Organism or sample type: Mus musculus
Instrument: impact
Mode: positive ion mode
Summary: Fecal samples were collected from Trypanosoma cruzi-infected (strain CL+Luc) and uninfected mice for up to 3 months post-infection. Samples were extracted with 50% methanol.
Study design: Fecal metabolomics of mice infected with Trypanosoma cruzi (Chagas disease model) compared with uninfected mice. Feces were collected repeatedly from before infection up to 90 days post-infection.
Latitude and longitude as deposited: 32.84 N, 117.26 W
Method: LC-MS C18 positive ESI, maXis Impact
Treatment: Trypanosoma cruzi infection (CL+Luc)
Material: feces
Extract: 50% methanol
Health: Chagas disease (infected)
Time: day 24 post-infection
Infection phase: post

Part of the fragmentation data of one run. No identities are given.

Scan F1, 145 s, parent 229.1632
strong (>30%): 70.072 86.103 116.076
medium (5-30%): 69.078 72.086 82.074 84.051 107.061 110.077 130.071 135.050 136.080 138.095

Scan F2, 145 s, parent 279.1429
strong (>30%): 116.075 136.082
medium (5-30%): 84.088 91.060 119.054 120.087 130.092 137.085
weak (<5%): 70.072 72.087 86.103 110.078 129.108 146.063 158.096 166.092 168.087

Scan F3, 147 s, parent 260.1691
strong (>30%): 86.103 120.087 132.107 143.123 189.129
medium (5-30%): 70.073 84.052 84.087 101.077 102.064 129.107 130.054 130.072 130.093 132.088 144.084 146.064 147.116 159.095 170.065 175.123 244.109

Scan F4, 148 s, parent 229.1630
strong (>30%): 70.072 86.103 116.076
medium (5-30%): 72.088 84.087 87.106 110.076 130.092 175.123
weak (<5%): 69.077 117.079 129.109

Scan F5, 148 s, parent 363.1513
strong (>30%): 260.107 278.117 304.097
medium (5-30%): 86.041 110.078 113.075 150.060 276.101 305.100
weak (<5%): 86.103 111.062 120.086 132.108 144.086 147.117 167.108 176.075 233.096 261.109 279.120

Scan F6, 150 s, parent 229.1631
strong (>30%): 70.072 86.103 116.077
medium (5-30%): 69.077 84.088 87.107 110.076 117.080 129.106 130.092 149.064
weak (<5%): 120.087 123.050 163.082

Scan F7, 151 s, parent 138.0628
strong (>30%): 78.040 138.060
medium (5-30%): 79.048 80.057 96.051 108.049 124.045
weak (<5%): 136.046

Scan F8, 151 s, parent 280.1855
strong (>30%): 70.072 84.087 86.103 129.108 130.092 142.128 147.118 187.149 248.164
medium (5-30%): 74.066 84.049 101.078 110.077 124.117 126.133 143.125 171.118 187.118 188.151 195.116 199.114 230.153

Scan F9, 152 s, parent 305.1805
strong (>30%): 100.081 145.102 146.086
medium (5-30%): 72.087 74.066 82.072 84.087 86.102 101.081 110.075 120.087 127.092 129.108 130.092 132.107 137.113 156.077 169.138 221.167 233.153 259.170 264.211

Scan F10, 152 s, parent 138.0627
strong (>30%): 78.040 138.060
medium (5-30%): 79.048 96.049 108.050 124.043
weak (<5%): 80.056

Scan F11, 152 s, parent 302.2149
strong (>30%): 86.103 100.081 132.107 145.102 146.086
medium (5-30%): 70.069 72.088 74.066 101.077 102.097 110.073 120.087 123.123 125.065 127.090 129.107 130.093 136.080 169.136 173.098 185.169 233.154

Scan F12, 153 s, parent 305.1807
strong (>30%): 100.082
medium (5-30%): 72.087 74.067 82.072 84.087 86.102 101.078 110.075 127.092 129.108 130.092 132.107 137.113 145.103 146.087 156.081 221.169 259.169 264.211 266.191
weak (<5%): 158.106 215.144

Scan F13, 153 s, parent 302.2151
strong (>30%): 86.102 100.082 132.108 145.101
medium (5-30%): 72.087 74.067 84.051 84.086 85.035 102.097 110.073 127.092 129.107 130.092 136.082 146.086 169.138 185.170 187.112 203.143 215.144 233.153

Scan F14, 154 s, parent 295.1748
strong (>30%): 84.088 86.102 120.086 136.081
medium (5-30%): 69.075 70.072 72.087 84.048 110.077 112.091 123.048 129.108 130.091 137.065 147.049 147.117 156.084 162.063 165.060 182.086 205.051 293.155

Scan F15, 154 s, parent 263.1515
strong (>30%): 86.102 144.085 159.097 170.065
medium (5-30%): 70.072 84.087 104.059 110.077 115.060 118.070 120.086 129.107 130.071 130.090 132.085 137.064 142.070 143.076 145.083 160.101 171.069 188.077

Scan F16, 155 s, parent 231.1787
strong (>30%): 72.087 86.103 116.076
medium (5-30%): 70.071 84.087 110.077 120.086 130.092 132.108 136.083
weak (<5%): 69.078 73.091 87.106 103.061 117.080 147.117

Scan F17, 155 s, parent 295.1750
strong (>30%): 84.087 86.102 120.087 136.081 165.059
medium (5-30%): 70.072 102.060 110.077 112.092 119.055 123.049 129.108 130.092 132.087 137.066 147.048 147.118 177.058 182.087 187.113 201.129 233.098

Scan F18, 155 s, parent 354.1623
strong (>30%): 147.063
medium (5-30%): 86.103 107.999 110.076 116.077 118.038 120.086 129.110 130.037 130.092 136.081 148.066 150.061 152.075 162.059 164.075 224.093 234.078 259.118 336.143
weak (<5%): 84.088 147.117

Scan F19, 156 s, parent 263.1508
strong (>30%): 86.103 120.087 144.086 159.097 170.065 188.076
medium (5-30%): 70.072 84.050 84.087 110.076 115.060 118.070 130.071 130.091 132.085 133.039 137.064 142.070 150.064 160.081 171.068 175.123

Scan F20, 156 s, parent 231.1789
strong (>30%): 72.087 86.103 116.076
medium (5-30%): 70.072 84.087 103.061 110.075 120.086 132.107
weak (<5%): 117.078 130.092 136.080

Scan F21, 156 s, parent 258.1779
strong (>30%): 72.087 84.051 84.088 86.103 110.076 116.076 130.096 138.097 155.123 158.097 170.063 175.124 182.134 183.118
medium (5-30%): 70.071 83.066 101.077 112.092 120.087 142.071 184.121 200.144

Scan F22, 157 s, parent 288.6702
strong (>30%): 84.087 86.103 120.086 130.093 147.118
medium (5-30%): 70.073 84.051 91.060 107.054 110.075 116.076 121.089 129.107 132.108 136.082 156.079 162.061 162.991 172.082 175.124 217.100 244.166

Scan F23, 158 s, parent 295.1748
strong (>30%): 86.103 120.087 136.068
medium (5-30%): 69.076 84.087 87.106 107.055 110.075 119.053 123.049 129.107 130.091 132.085 137.066 147.050 147.117 165.060 166.092 167.090 177.059 182.085 205.053

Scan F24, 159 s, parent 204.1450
strong (>30%): 84.087 103.060 120.086 132.050 178.055
medium (5-30%): 86.103 91.061 93.075 104.061 105.050 121.089 130.091 160.044
weak (<5%): 77.045 110.078 129.108 133.055 147.117 179.057

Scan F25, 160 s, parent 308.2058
strong (>30%): 137.113 221.170 264.211 266.190
medium (5-30%): 84.087 86.103 130.091 138.116 205.175 220.185 222.172 222.201 262.195 265.213
weak (<5%): 110.077 129.107 147.119 150.120 163.128 267.193 290.190

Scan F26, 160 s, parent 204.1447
strong (>30%): 84.088 103.060 120.086 132.050 178.055
medium (5-30%): 77.045 86.102 91.059 93.076 104.055 105.052 118.071 121.089 130.092 160.044 179.058
weak (<5%): 95.054 107.054 130.071 143.076 146.062 158.064

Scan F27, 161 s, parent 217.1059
strong (>30%): 144.086
medium (5-30%): 130.072 143.077 145.089 154.127
weak (<5%): 86.102 146.068 155.064

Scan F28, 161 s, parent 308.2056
strong (>30%): 137.113 221.169 264.210 266.191
medium (5-30%): 84.050 84.087 86.103 110.077 120.085 129.108 130.092 136.082 138.116 147.117 156.083 205.173 220.186 222.172 262.196 265.218 267.197 290.190

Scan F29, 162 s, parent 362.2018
strong (>30%): 84.051 86.103 110.077 132.107 140.076 197.133 203.107 243.139
medium (5-30%): 74.067 84.088 102.059 120.086 129.106 130.091 136.081 141.072 147.118 159.082 168.072 185.096 199.184 231.102

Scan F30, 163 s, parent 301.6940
strong (>30%): 70.073 72.088 84.051 84.087 86.102 116.076 129.108 173.133 175.124
medium (5-30%): 101.076 110.075 130.093 136.068 147.117 154.067 158.097 159.118 201.128 229.158 268.143 269.128 286.156

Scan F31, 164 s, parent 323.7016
strong (>30%): 84.087 86.103 120.086 129.108 130.092 144.084 147.118 157.138 162.060
medium (5-30%): 70.072 72.088 110.077 123.097 136.081 137.065 166.091 173.132 189.093 199.076 201.128 229.123 246.186

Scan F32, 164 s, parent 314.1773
strong (>30%): 86.103 110.077 156.081 172.121
medium (5-30%): 72.088 84.051 84.086 104.059 120.086 129.107 136.080 147.118 157.099 162.060 176.087 215.142 217.142 221.106 229.159 249.100 266.131 267.112

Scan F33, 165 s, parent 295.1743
strong (>30%): 86.103 120.086 136.081
medium (5-30%): 84.052 84.087 91.060 107.054 110.078 119.054 121.090 123.049 126.061 130.092 136.048 137.084 147.051 162.060 165.060 166.091 182.086 248.097
weak (<5%): 103.059

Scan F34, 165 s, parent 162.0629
strong (>30%): 89.045 116.055 134.065 144.050 162.060
medium (5-30%): 105.051 106.071 107.055 117.061 133.058 145.054
weak (<5%): 79.060 91.061 135.067

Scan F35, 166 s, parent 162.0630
strong (>30%): 89.045 116.055 134.065 144.050 162.060
medium (5-30%): 106.071 107.055 117.060 133.058 145.054
weak (<5%): 79.061 91.061 105.051

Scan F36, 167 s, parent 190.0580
strong (>30%): 116.055 134.065 144.050 162.060
medium (5-30%): 89.045 92.056 148.044
weak (<5%): 106.071 107.055 117.060 163.064

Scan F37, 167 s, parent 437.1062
strong (>30%): 162.060 230.047
medium (5-30%): 208.065 231.050 264.022 282.032
weak (<5%): 163.064 300.044

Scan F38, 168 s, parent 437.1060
strong (>30%): 162.060 230.047
medium (5-30%): 208.065 231.050 264.022 282.033
weak (<5%): 163.063 246.011 300.042

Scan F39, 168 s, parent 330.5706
strong (>30%): 162.060 282.032
medium (5-30%): 163.063 202.022 208.064 210.048 220.032 228.059 238.043 246.011 254.038 256.053 264.021 268.195 300.043
weak (<5%): 84.087 130.092 134.065 144.049 229.159 236.027 283.036

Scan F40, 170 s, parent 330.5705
strong (>30%): 162.060 282.032
medium (5-30%): 144.049 163.064 202.022 208.065 210.048 220.033 228.059 229.158 238.043 246.011 254.038 256.053 264.021 300.043
weak (<5%): 134.065 236.028 283.036

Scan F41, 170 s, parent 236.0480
strong (>30%): 162.061
medium (5-30%): 84.087 86.102 116.054 120.086 134.065 144.049 148.045 163.064 208.011 210.050 220.033 228.057
weak (<5%): 110.076 130.093 135.089 145.052 146.065 190.059 192.035 202.022 218.012

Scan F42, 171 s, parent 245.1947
strong (>30%): 86.103 162.060
medium (5-30%): 84.086 116.055 134.066 144.050 192.038 202.023 210.049 218.016 220.033 228.059 236.027 238.042
weak (<5%): 69.077 120.087 136.079 155.123 163.063 174.029 200.007 226.044

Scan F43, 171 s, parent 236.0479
strong (>30%): 86.103 162.060
medium (5-30%): 84.087 110.075 116.055 120.086 129.109 130.092 134.066 136.081 142.129 144.049 147.119 148.045 161.055 163.063 187.149 192.038 210.049 219.153 220.033 228.059

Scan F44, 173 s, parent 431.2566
strong (>30%): 120.087 187.149 217.123
medium (5-30%): 70.072 86.103 101.077 110.077 129.109 130.093 136.081 143.124 147.117 162.060 173.134 188.151 208.065 218.127 219.153 229.159 244.169 269.127 282.030

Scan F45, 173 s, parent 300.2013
strong (>30%): 70.072 86.103 110.077 120.086 141.107 157.139
medium (5-30%): 72.088 84.051 84.086 116.075 129.107 130.093 132.107 136.080 146.065 147.118 158.124 159.120 162.059 199.186 201.128 203.147

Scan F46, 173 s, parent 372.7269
strong (>30%): 84.087 86.102 110.076 129.108 130.092 136.081 147.118 162.060 196.150 204.140
medium (5-30%): 70.072 84.051 101.077 132.106 143.124 152.114 157.141 197.132 199.185 201.127 229.158 319.165

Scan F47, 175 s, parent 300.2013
strong (>30%): 86.102 110.076 116.077 157.139
medium (5-30%): 70.072 72.088 84.087 100.056 120.087 122.078 126.072 129.109 130.091 136.083 141.106 146.067 147.118 154.066 155.123 162.060 253.099 271.108

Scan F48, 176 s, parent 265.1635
strong (>30%): 120.086
medium (5-30%): 72.088 103.060 104.059 110.077 116.077 121.089 145.034 149.065 166.091 177.061 221.062
weak (<5%): 70.072 86.103 91.060 117.039 203.050 247.075

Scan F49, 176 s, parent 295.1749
strong (>30%): 136.081
medium (5-30%): 91.060 119.055 137.084
weak (<5%): 86.102

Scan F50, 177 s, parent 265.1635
strong (>30%): 72.088 120.086
medium (5-30%): 103.060 116.076 121.089 166.091 221.060
weak (<5%): 177.069 247.076

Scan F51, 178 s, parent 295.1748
strong (>30%): 136.081
medium (5-30%): 86.103 91.060 119.054 137.084

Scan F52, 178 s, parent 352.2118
strong (>30%): 86.103 129.108 136.081 143.123 156.107 173.133 187.148 201.128
medium (5-30%): 70.073 84.088 88.045 110.078 130.092 141.108 147.117 165.060 182.086 209.098 215.143 226.121 244.133 261.160

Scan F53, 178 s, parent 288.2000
strong (>30%): 84.088 86.103 110.076 116.076 120.086 129.107 130.092 143.123 156.085
medium (5-30%): 70.072 72.087 112.080 130.071 136.080 146.063 147.119 157.102 168.084 183.095 215.108 217.110 286.107

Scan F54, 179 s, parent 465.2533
strong (>30%): 70.072 104.058 129.108 130.091 147.118 169.139 197.133 199.112 204.139 227.107 305.185
medium (5-30%): 84.087 100.081 136.081 141.107 169.102 171.154 201.111 268.169 328.155 399.725 434.228

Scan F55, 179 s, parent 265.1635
strong (>30%): 120.086
medium (5-30%): 70.071 72.088 103.060 110.076 116.075 121.090 166.092

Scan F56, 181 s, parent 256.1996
strong (>30%): 220.174 238.184
medium (5-30%): 96.087 221.178 239.188
weak (<5%): 84.087 94.071 108.086 120.087 122.102 124.118 192.179 198.153 225.059

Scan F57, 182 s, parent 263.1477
strong (>30%): 120.086
medium (5-30%): 103.059 110.076 116.076
weak (<5%): 70.071 72.087 86.102 121.089 130.072 161.138

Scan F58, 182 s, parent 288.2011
strong (>30%): 129.108
medium (5-30%): 72.088 86.103 130.111 132.107
weak (<5%): 143.124 157.101 170.101

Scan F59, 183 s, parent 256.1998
strong (>30%): 220.174 238.185
medium (5-30%): 96.087 120.086 124.117 221.175 239.187
weak (<5%): 84.087 94.072 108.086 110.077 110.102 198.155 225.059

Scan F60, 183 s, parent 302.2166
strong (>30%): 72.088 86.103 143.123
medium (5-30%): 110.077 120.085 136.081 144.126 157.139 171.118 195.095 231.175 285.130
weak (<5%): 84.087 129.108 130.093 132.106 147.119 196.099

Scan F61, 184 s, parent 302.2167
strong (>30%): 72.088 86.102 143.123 157.139
medium (5-30%): 70.072 84.087 110.077 120.087 129.106 130.092 132.107 144.127 147.119 171.120 187.151 195.097 203.144 285.126 300.221
weak (<5%): 136.081 156.081 231.172

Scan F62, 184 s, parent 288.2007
strong (>30%): 72.088 129.108 170.101
medium (5-30%): 84.086 86.103 110.077 120.087 130.072 130.094 130.113 130.128 132.107 143.124 156.085 157.105 166.056 168.085 171.105 180.085 182.100 216.106 226.091

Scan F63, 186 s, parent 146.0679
strong (>30%): 128.055 146.065
medium (5-30%): 91.060 105.052 117.063 118.070 129.052
weak (<5%): 77.045 101.045 103.062 119.054 130.051
